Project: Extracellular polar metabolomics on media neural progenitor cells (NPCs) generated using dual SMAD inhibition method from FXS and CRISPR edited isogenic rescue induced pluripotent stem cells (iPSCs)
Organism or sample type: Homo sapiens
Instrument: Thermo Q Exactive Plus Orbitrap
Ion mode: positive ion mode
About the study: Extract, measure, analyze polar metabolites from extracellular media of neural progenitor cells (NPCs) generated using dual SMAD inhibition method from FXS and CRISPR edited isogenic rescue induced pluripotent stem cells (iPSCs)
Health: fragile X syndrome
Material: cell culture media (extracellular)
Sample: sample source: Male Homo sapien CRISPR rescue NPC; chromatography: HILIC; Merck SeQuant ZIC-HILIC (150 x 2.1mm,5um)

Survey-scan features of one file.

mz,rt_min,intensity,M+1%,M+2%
305.157,7.01,6.7e4,-,-
168.102,7.01,5.0e4,-,-
162.102,7.03,4.3e5,-,-
222.112,7.03,1.5e5,-,-
297.159,7.03,1.2e5,-,-
108.068,7.03,8.5e4,-,-
82.014,7.03,7.5e4,-,-
125.107,7.08,2.4e5,-,-
212.118,7.08,2.2e5,-,-
125.038,7.08,1.7e5,-,-
108.045,7.08,1.0e5,-,-
85.029,7.08,1.0e5,-,-
278.903,7.08,7.4e4,-,-
221.092,7.08,7.4e4,-,-
213.171,7.08,6.8e4,-,-
206.154,7.08,5.6e4,-,-
103.039,7.10,4.3e5,-,-
128.953,7.10,3.2e5,-,-
164.067,7.10,2.5e5,-,-
121.076,7.10,2.0e5,-,-
160.181,7.10,1.0e5,-,-
167.101,7.10,8.7e4,-,-
236.072,7.10,6.0e4,-,-
200.068,7.12,3.3e5,-,-
89.108,7.12,2.8e5,-,-
147.121,7.12,2.0e5,-,-
87.044,7.12,1.9e5,-,-
249.108,7.12,1.6e5,-,-
124.076,7.12,1.4e5,-,-
160.133,7.12,1.3e5,-,-
158.165,7.12,9.9e4,-,-
152.082,7.12,8.7e4,-,-
209.149,7.12,8.5e4,-,-
321.130,7.12,6.9e4,-,-
119.060,7.12,6.2e4,-,-
133.133,7.12,6.1e4,-,-
133.105,7.12,5.5e4,-,-
162.092,7.15,3.6e5,-,-
136.021,7.15,1.9e5,-,-
149.128,7.15,1.8e5,-,-
